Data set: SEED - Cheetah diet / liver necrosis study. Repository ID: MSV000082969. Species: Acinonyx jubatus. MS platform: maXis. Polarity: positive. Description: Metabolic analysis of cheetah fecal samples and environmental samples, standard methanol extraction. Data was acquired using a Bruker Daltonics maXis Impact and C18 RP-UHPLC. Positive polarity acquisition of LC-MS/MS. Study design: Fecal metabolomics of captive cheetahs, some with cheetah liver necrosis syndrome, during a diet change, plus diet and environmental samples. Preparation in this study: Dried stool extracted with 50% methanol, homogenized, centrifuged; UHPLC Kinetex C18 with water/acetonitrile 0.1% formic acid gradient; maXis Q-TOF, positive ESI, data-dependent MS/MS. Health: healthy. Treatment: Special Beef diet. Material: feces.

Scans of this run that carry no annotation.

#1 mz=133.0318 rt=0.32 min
65.0401 9
70.9961 5
72.0022 6
77.0398 10
85.0125 5
91.0551 100
94.0426 5
96.0418 4
107.0489 62
112.0207 12
117.0569 7
119.0474 12
126.0369 7
133.0304 4

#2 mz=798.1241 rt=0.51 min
132.0443 2
132.0814 4
160.0757 81
161.0789 11
177.1026 100
178.1060 13
622.0287 6

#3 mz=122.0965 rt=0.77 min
77.0389 53
78.0424 4
79.0545 41
80.0586 4
95.0493 16
103.0544 71
104.0580 10
105.0451 24
105.0701 100
106.0730 9

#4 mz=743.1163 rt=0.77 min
105.0699 15
122.0972 14
540.0060 2
622.0288 100
623.0314 16
624.0364 2
644.0071 3

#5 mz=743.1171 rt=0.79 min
105.0701 16
106.0726 3
122.0975 22
123.1014 2
540.0073 4
622.0283 100
623.0311 16
644.0132 7

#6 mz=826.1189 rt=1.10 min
146.0636 3
188.0706 39
189.0732 5
205.0975 18
206.1025 5
227.0788 2
249.0645 2
540.0060 3
622.0269 100
623.0308 15

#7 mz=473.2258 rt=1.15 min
116.0719 11
161.0754 3
195.0764 49
196.0808 9
199.1147 4
213.0858 5
223.0709 100
224.0749 17
294.1436 12
295.1506 3
322.1444 4

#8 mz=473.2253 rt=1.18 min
116.0716 15
120.0423 5
122.0600 5
123.0631 3
161.0696 3
167.0816 3
195.0770 56
213.0869 3
223.0719 100
224.0741 9
232.1438 2
241.0834 3
294.1434 9
322.1373 6

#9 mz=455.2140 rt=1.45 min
132.0663 12
166.0493 4
195.0758 81
196.0801 7
196.1341 3
223.0706 100
224.0760 12
225.0840 4
232.1440 8
260.1374 4
294.1479 13
322.1421 7

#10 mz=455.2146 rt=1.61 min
116.0699 14
120.0802 2
133.0748 4
161.0715 3
179.0821 4
195.0773 89
196.0813 9
223.0716 100
224.0744 13
232.1426 4
294.1442 12
295.1504 3
322.1418 5
323.1403 2

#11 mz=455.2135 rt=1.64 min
116.0710 10
122.0610 2
166.0511 4
195.0765 53
196.0793 9
213.0886 2
223.0713 100
224.0733 11
232.1464 3
294.1422 8
322.1358 6

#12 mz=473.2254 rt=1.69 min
116.0729 5
167.0850 6
195.0760 43
196.0780 10
223.0717 100
224.0741 9
294.1461 13
323.1403 6

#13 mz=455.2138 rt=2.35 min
86.0970 3
116.0709 12
122.0591 3
161.0680 3
167.0819 3
195.0766 77
196.0790 10
223.0714 100
224.0754 10
225.0775 3
264.1054 3
294.1443 16
322.1385 8
375.2020 3

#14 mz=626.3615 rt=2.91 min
101.0713 3
173.0917 3
175.1198 3
211.1080 3
255.0660 4
339.1652 6
475.9952 3
476.9930 3
541.0107 10
542.0163 3
622.0322 6
623.0307 100
624.0341 32
626.3632 32

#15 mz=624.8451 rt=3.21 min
393.9715 3
477.9901 4
540.0066 11
558.0186 3
622.0288 100
623.0325 17

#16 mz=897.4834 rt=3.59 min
173.0909 10
235.1189 27
334.1871 17
395.2048 10
423.1982 37
481.2530 9
494.2731 13
522.2700 48
523.2707 13
524.2673 9
669.3354 61
670.3404 20
709.4023 10
897.4840 100

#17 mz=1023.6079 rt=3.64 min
189.0865 7
211.1414 5
298.1771 10
409.2480 12
411.2595 9
412.2674 5
508.3135 6
605.3546 5
613.3516 73
614.3589 20
714.4005 12
819.5060 6
918.5768 10
1023.6089 100

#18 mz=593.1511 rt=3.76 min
86.0971 7
120.0822 27
137.0593 20
138.0627 5
151.0388 18
179.0711 26
181.0499 100
182.0533 7
215.1387 11
229.1557 36
233.1653 15
261.1588 10
330.2032 13
590.3108 6

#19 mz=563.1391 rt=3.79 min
86.0948 6
120.0795 11
137.0578 14
151.0388 48
152.0419 5
179.0715 11
331.2239 6
399.1552 6
467.1404 5
485.1520 59
486.1630 8
503.1605 100
504.1632 15
561.3386 9

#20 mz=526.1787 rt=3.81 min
351.1602 2
369.1757 5
387.1830 11
405.1985 6
423.2044 7
467.1416 4
485.1520 57
486.1556 13
487.1480 4
503.1626 100
504.1670 23
505.1615 8
521.1711 4

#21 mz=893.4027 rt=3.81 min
253.1941 3
271.2052 16
272.2093 2
283.2040 3
295.2052 4
313.2157 13
314.2173 3
331.2267 100
332.2295 24
333.2317 4
349.2371 42
350.2398 12

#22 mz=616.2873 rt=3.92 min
166.0859 60
194.0802 87
238.0713 71
239.0735 30
240.0883 45
250.1066 49
393.9703 34
414.2097 36
415.1919 46
451.2068 49
475.9905 37
540.0049 100
558.0182 33
616.2881 69

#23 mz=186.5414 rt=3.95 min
97.9701 4
118.0408 6
137.0211 7
138.0053 4
146.0285 4
147.0103 32
152.0615 12
153.0700 6
156.0148 22
165.0203 38
174.0250 100
181.0636 7
182.0690 5
183.0314 21

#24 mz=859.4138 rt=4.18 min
147.0778 18
234.1083 12
323.1737 9
343.1348 9
452.2107 8
453.2253 6
539.2375 6
588.2618 11
592.3237 8
685.3163 100
686.2537 6
686.3190 29
687.3160 10
690.2899 8

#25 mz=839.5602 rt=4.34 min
199.1819 16
215.1408 30
286.1787 19
298.2137 17
310.2139 17
328.2243 17
381.2486 27
399.2603 49
484.3503 15
494.3371 35
512.3449 100
513.3479 32
625.4277 55
626.4302 19

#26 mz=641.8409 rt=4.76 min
120.0802 11
180.1014 44
187.1437 20
217.1182 100
218.1231 12
245.1308 18
273.1562 8
303.1695 20
308.1149 32
309.1169 8
392.2061 11
398.2054 10
507.2230 22
511.2086 8

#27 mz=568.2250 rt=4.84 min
414.3021 8
426.2686 4
452.2481 41
453.2525 14
470.2577 100
471.2642 27
472.2654 5
488.2703 86
489.2716 26
490.2743 5
506.2769 13
507.2851 5
516.3137 4
568.2250 35

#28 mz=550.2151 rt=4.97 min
411.2205 30
412.2273 15
429.2316 31
430.2335 6
447.2426 77
448.2456 17
509.1863 52
510.1900 16
527.1989 100
528.2029 26
529.2003 12
545.2069 24
546.2037 6
547.3282 6

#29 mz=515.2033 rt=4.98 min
81.0701 6
140.0668 6
142.9384 76
161.1313 6
217.0520 6
237.1590 6
377.0478 6
395.2528 100
396.2644 21
435.2502 9
442.7504 7
447.2975 6
513.3479 10
515.2002 12

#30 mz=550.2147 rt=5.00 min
395.2259 37
411.2199 56
413.2346 39
429.2318 45
430.2324 19
447.2425 67
448.2428 16
493.1970 35
509.1880 56
511.2043 38
512.2079 19
527.1986 100
528.1987 38
529.2139 47
